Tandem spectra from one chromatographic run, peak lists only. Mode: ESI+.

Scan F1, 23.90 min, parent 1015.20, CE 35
idx;m/e;relative abundance
1;425.22;188
2;690.58;173
3;692.63;490
4;766.29;575
5;791.67;175
6;837.64;728
7;995.88;303
8;997.46;999

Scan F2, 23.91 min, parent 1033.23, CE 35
idx;m/e;relative abundance
1;525.16;345
2;669.19;999
3;709.24;729
4;733.31;217

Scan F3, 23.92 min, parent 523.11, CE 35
idx;m/e;relative abundance
1;347.10;999

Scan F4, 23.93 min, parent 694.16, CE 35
idx;m/e;relative abundance
1;319.99;73
2;320.89;599
3;353.42;119
4;369.15;75
5;427.92;305
6;433.56;99
7;446.20;196
8;484.96;185
9;500.02;138
10;544.99;120
11;547.45;81
12;562.28;127
13;565.44;81
14;595.50;128
15;621.21;538
16;644.13;252
17;658.29;595
18;661.13;164
19;662.35;111
20;666.67;101
21;676.05;999
22;676.66;225

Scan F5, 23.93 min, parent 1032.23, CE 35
idx;m/e;relative abundance
1;708.04;630
2;970.58;999
3;1000.34;856

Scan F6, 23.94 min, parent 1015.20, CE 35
idx;m/e;relative abundance
1;447.28;999
2;841.89;948

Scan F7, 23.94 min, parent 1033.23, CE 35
idx;m/e;relative abundance
1;410.52;999
2;983.38;204
3;1004.28;477

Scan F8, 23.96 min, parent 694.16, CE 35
idx;m/e;relative abundance
1;213.42;159
2;227.37;75
3;265.08;133
4;279.21;115
5;336.09;85
6;428.27;109
7;446.63;84
8;455.31;76
9;466.84;103
10;485.16;89
11;504.02;52
12;531.81;67
13;547.21;310
14;596.57;67
15;614.18;83
16;644.10;59
17;646.39;52
18;658.31;156
19;662.08;268
20;666.18;58
21;669.33;198
22;676.16;999

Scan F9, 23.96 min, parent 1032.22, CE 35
idx;m/e;relative abundance
1;401.14;898
2;427.22;378
3;820.43;911
4;911.13;690
5;1014.27;999

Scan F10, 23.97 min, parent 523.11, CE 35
idx;m/e;relative abundance
1;347.07;999

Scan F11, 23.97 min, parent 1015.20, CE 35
idx;m/e;relative abundance
1;690.69;184
2;906.05;361
3;909.87;999

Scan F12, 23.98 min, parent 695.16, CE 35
idx;m/e;relative abundance
1;305.31;53
2;341.16;103
3;428.22;155
4;429.14;69
5;442.99;120
6;468.14;94
7;475.62;115
8;497.89;58
9;524.98;47
10;531.99;114
11;565.34;131
12;566.34;49
13;575.35;375
14;597.67;77
15;619.23;47
16;643.18;66
17;659.19;346
18;661.04;175
19;663.36;49
20;667.48;90
21;677.05;999
22;677.78;69

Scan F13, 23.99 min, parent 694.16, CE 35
idx;m/e;relative abundance
1;293.07;43
2;320.91;45
3;364.09;48
4;409.34;65
5;446.25;136
6;447.43;32
7;513.46;61
8;514.20;93
9;547.40;96
10;565.43;64
11;644.14;137
12;658.13;145
13;662.21;101
14;676.14;999

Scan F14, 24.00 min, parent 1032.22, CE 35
idx;m/e;relative abundance
1;676.33;356
2;838.32;265
3;1013.96;999

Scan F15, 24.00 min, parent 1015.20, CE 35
idx;m/e;relative abundance
1;767.21;999
2;799.17;160
3;839.31;263

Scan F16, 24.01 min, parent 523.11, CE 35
idx;m/e;relative abundance
1;347.06;999

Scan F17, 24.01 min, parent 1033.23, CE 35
idx;m/e;relative abundance
1;601.28;999
2;841.11;154
3;856.49;546
4;921.36;419
5;955.04;269
6;1015.40;677

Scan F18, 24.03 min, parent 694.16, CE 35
idx;m/e;relative abundance
1;269.14;87
2;293.16;111
3;409.14;183
4;428.39;177
5;445.28;302
6;458.46;127
7;466.71;104
8;478.18;171
9;491.21;138
10;510.18;157
11;512.13;121
12;513.04;146
13;516.35;90
14;526.94;127
15;537.10;82
16;547.23;299
17;565.39;116
18;643.88;193
19;658.20;479
20;662.06;504
21;675.28;299
22;676.18;999

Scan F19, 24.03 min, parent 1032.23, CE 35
idx;m/e;relative abundance
1;693.47;539
2;694.41;186
3;856.57;391
4;1014.11;999

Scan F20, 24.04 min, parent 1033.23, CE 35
idx;m/e;relative abundance
1;678.39;488
2;757.16;513
3;852.92;999
4;869.27;312

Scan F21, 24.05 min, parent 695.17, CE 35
idx;m/e;relative abundance
1;356.97;51
2;427.08;122
3;428.54;59
4;433.35;97
5;465.06;113
6;498.27;112
7;510.15;53
8;519.50;86
9;533.25;76
10;538.33;211
11;547.42;127
12;548.30;112
13;576.04;64
14;613.54;197
15;626.89;131
16;630.90;62
17;633.22;52
18;645.50;54
19;659.23;999
20;663.11;560
21;667.33;93
22;677.23;959

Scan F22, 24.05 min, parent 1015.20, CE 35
idx;m/e;relative abundance
1;784.20;485
2;942.22;258
3;947.03;999
4;969.29;307
5;997.20;391

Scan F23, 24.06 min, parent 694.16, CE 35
idx;m/e;relative abundance
1;239.06;110
2;311.30;115
3;320.91;201
4;362.54;140
5;428.30;113
6;445.48;109
7;446.23;321
8;473.93;118
9;513.38;146
10;514.64;104
11;518.17;111
12;525.38;211
13;536.96;99
14;565.42;124
15;576.47;130
16;596.63;194
17;643.92;171
18;647.78;112
19;649.74;394
20;658.33;239
21;662.14;120
22;676.30;999

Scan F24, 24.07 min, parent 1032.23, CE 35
idx;m/e;relative abundance
1;574.75;529
2;693.85;999

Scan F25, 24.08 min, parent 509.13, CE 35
idx;m/e;relative abundance
1;333.04;63
2;347.17;999

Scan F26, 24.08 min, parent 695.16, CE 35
idx;m/e;relative abundance
1;235.23;93
2;316.13;161
3;355.12;105
4;386.21;195
5;425.33;102
6;428.27;129
7;435.99;126
8;447.43;156
9;480.16;113
10;485.87;93
11;505.05;110
12;519.33;325
13;533.17;124
14;538.18;179
15;596.41;179
16;627.25;168
17;649.48;116
18;659.25;999
19;661.59;151
20;663.06;659
21;676.51;359
22;677.21;165

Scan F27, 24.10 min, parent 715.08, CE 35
idx;m/e;relative abundance
1;305.18;35
2;366.57;32
3;367.19;246
4;376.97;64
5;409.05;367
6;450.88;117
7;468.69;140
8;478.79;52
9;480.55;145
10;522.12;33
11;522.80;116
12;532.78;46
13;540.72;374
14;550.91;150
15;582.81;650
16;594.21;57
17;594.92;180
18;654.66;999

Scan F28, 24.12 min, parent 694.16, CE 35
idx;m/e;relative abundance
1;237.30;412
2;275.38;106
3;283.28;172
4;337.97;132
5;348.34;144
6;355.36;199
7;405.18;417
8;410.93;94
9;427.41;325
10;443.43;235
11;445.36;325
12;446.44;279
13;485.09;644
14;513.42;475
15;536.72;203
16;581.76;108
17;614.82;190
18;650.71;188
19;658.42;221
20;662.09;459
21;664.24;304
22;676.27;999

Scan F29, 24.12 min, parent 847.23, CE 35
idx;m/e;relative abundance
1;321.23;48
2;332.10;74
3;338.62;36
4;339.23;56
5;346.23;42
6;347.14;999
7;389.22;163
8;491.11;122
9;509.08;76
10;685.08;34
11;829.08;69

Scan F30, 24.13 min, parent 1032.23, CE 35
idx;m/e;relative abundance
1;397.23;114
2;454.00;115
3;499.33;665
4;514.02;261
5;590.32;635
6;694.64;293
7;794.53;999
8;1000.38;293
9;1013.69;240

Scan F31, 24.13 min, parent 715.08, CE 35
idx;m/e;relative abundance
1;305.04;86
2;366.99;244
3;376.72;49
4;409.11;402
5;450.97;180
6;468.80;94
7;478.85;43
8;480.87;136
9;522.65;150
10;540.81;345
11;550.80;86
12;582.83;856
13;594.72;219
14;654.66;999

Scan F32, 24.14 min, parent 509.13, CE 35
idx;m/e;relative abundance
1;333.08;184
2;347.12;999

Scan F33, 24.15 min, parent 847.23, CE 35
idx;m/e;relative abundance
1;321.02;36
2;332.05;120
3;338.94;132
4;347.07;999
5;389.05;158
6;491.04;71
7;509.13;111
8;667.13;35
9;829.00;94

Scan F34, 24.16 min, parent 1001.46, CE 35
idx;m/e;relative abundance
1;385.03;148
2;442.76;327
3;492.29;133
4;653.44;103
5;654.56;306
6;655.35;274
7;658.92;213
8;677.13;165
9;745.31;96
10;775.64;129
11;779.44;61
12;787.47;100
13;821.14;122
14;825.32;349
15;983.50;335
16;984.33;999
17;988.48;359

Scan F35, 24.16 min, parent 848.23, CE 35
idx;m/e;relative abundance
1;322.05;44
2;332.15;143
3;333.16;87
4;339.15;144
5;340.19;72
6;347.07;999
7;348.17;609
8;389.18;102
9;390.04;208
10;482.87;47
11;491.37;66
12;492.29;36
13;501.11;42
14;509.05;47
15;510.25;144
16;668.11;41
17;705.83;32
18;811.53;48
19;829.90;242

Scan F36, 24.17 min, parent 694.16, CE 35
idx;m/e;relative abundance
1;320.78;559
2;340.34;467
3;344.33;610
4;428.19;656
5;441.20;572
6;446.24;696
7;451.28;497
8;517.93;341
9;523.12;497
10;532.39;453
11;537.22;445
12;547.27;398
13;601.42;570
14;623.67;830
15;633.94;843
16;648.03;615
17;650.66;424
18;657.76;435
19;660.65;410
20;662.31;835
21;666.31;364
22;676.27;999

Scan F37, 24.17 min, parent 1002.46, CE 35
idx;m/e;relative abundance
1;658.32;315
2;659.58;173
3;664.50;338
4;678.28;150
5;804.40;999
6;822.13;273
7;839.53;90
8;840.48;486
9;881.35;342
10;978.86;163
11;984.38;184

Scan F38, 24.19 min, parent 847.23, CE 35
idx;m/e;relative abundance
1;321.10;58
2;332.00;120
3;338.53;38
4;339.15;152
5;347.18;999
6;389.26;269
7;482.96;35
8;509.10;118
9;803.02;49
10;816.45;55

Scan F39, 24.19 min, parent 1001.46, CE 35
idx;m/e;relative abundance
1;451.21;387
2;523.03;139
3;541.41;151
4;615.47;105
5;820.11;249
6;839.02;319
7;853.49;194
8;900.27;110
9;913.32;377
10;942.41;604
11;947.31;973
12;976.33;999
13;978.25;122
14;979.58;597
15;983.02;605

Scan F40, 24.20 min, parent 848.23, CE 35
idx;m/e;relative abundance
1;321.19;93
2;332.08;143
3;333.25;101
4;337.98;58
5;339.30;112
6;347.10;999
7;348.17;749
8;389.29;269
9;390.17;199
10;492.11;102
11;502.19;61
12;509.23;90
13;510.16;91
14;524.82;71
15;565.31;59
16;566.11;63
17;679.26;94
18;781.15;60
19;793.90;63
20;812.44;76
21;825.38;54
22;829.91;259

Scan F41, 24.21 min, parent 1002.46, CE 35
idx;m/e;relative abundance
1;450.85;252
2;598.21;88
3;606.32;353
4;620.19;127
5;678.24;184
6;782.09;407
7;805.09;338
8;818.12;485
9;822.25;119
10;825.33;222
11;840.20;89
12;873.46;207
13;954.24;999
14;972.04;95
15;975.72;913
16;984.41;139

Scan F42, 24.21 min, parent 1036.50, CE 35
idx;m/e;relative abundance
1;400.18;168
2;694.38;235
3;719.98;366
4;727.40;327
5;799.61;999
6;818.59;802
7;849.86;374
8;856.35;347
9;889.38;281
10;905.10;253
11;913.37;488
12;991.69;568
13;1004.43;108
14;1012.17;113

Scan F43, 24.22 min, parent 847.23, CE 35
idx;m/e;relative abundance
1;321.10;68
2;331.99;67
3;338.88;222
4;347.15;999
5;389.06;88
6;491.08;68
7;502.32;50
8;509.12;40
9;547.16;41
10;625.57;33
11;684.26;34
12;748.29;106
13;758.48;33
14;828.14;35
15;828.95;195
16;830.61;57
17;833.88;80

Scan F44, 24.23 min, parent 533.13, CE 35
idx;m/e;relative abundance
1;270.19;50
2;285.07;999

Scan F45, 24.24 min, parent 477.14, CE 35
idx;m/e;relative abundance
1;301.04;999
2;459.06;30

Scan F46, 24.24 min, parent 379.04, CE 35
idx;m/e;relative abundance
1;309.97;330
2;310.95;999

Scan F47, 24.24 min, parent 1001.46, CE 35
idx;m/e;relative abundance
1;487.98;290
2;655.15;314
3;656.33;145
4;807.19;268
5;823.28;80
6;838.81;158
7;839.43;133
8;880.68;129
9;907.29;641
10;926.70;150
11;928.06;237
12;955.37;150
13;961.14;999
14;969.24;578
15;970.48;477
16;983.37;129

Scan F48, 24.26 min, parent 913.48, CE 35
idx;m/e;relative abundance
1;289.06;62
2;301.17;105
3;336.84;371
4;554.67;999
5;687.29;202
6;698.31;395
7;719.30;88
8;733.45;58
9;737.26;216
10;800.18;137
11;821.15;182
12;832.18;97
13;838.95;35
14;863.27;498

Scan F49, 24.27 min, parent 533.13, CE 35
idx;m/e;relative abundance
1;270.13;54
2;285.08;999

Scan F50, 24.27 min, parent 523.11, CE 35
idx;m/e;relative abundance
1;347.05;999

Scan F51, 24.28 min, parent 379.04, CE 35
idx;m/e;relative abundance
1;310.01;299
2;310.99;999

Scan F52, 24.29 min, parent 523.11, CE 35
idx;m/e;relative abundance
1;347.05;999

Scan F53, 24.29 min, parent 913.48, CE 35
idx;m/e;relative abundance
1;261.38;129
2;416.93;86
3;572.37;93
4;584.88;64
5;607.53;145
6;687.12;80
7;717.30;112
8;738.01;273
9;818.05;263
10;836.24;105
11;867.61;999
12;869.53;81
13;895.39;107

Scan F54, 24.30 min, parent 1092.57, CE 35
idx;m/e;relative abundance
1;522.19;409
2;526.32;496
3;749.66;197
4;898.34;156
5;912.37;167
6;962.33;188
7;1006.39;169
8;1050.37;376
9;1071.19;999

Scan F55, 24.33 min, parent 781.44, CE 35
idx;m/e;relative abundance
1;357.41;134
2;383.94;136
3;411.32;198
4;464.35;137
5;516.96;123
6;569.17;178
7;569.82;194
8;604.57;155
9;605.54;290
10;624.88;182
11;629.85;405
12;660.47;226
13;693.21;179
14;698.27;210
15;699.29;345
16;718.92;169
17;726.90;153
18;737.13;125
19;748.89;999
20;752.98;152
21;756.07;207
22;763.53;296

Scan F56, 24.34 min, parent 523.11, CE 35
idx;m/e;relative abundance
1;347.06;999

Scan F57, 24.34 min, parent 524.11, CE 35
idx;m/e;relative abundance
1;347.12;487
2;348.09;999

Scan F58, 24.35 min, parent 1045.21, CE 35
idx;m/e;relative abundance
1;509.28;80
2;702.76;257
3;869.14;243
4;939.34;999
5;1001.37;261
6;1027.22;431

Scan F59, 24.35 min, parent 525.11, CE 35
idx;m/e;relative abundance
1;347.12;532
2;348.14;646
3;349.14;999

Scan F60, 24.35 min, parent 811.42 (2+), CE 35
idx;m/e;relative abundance
1;665.94;85
2;666.56;128
3;680.25;462
4;680.97;149
5;722.97;208
6;728.08;70
7;736.71;999
8;737.41;350
9;788.32;134
10;788.96;98
11;793.58;115
12;794.36;34
13;1065.34;41
14;1066.40;71
15;1164.46;80
16;1165.54;208
17;1166.48;48
18;1221.66;36
19;1222.54;87
20;1223.52;39

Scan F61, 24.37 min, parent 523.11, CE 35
idx;m/e;relative abundance
1;347.09;999

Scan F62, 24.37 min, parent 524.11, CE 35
idx;m/e;relative abundance
1;347.17;561
2;348.13;999

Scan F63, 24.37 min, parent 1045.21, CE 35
idx;m/e;relative abundance
1;542.07;185
2;995.22;999

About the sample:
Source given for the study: Spinacia oleracea
MS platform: LTQ-FT (Thermo Fisher Scientific)
Run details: tissue: leaf; organism: Spinacia oleracea; cultivar: Kurohaminstarland
Project: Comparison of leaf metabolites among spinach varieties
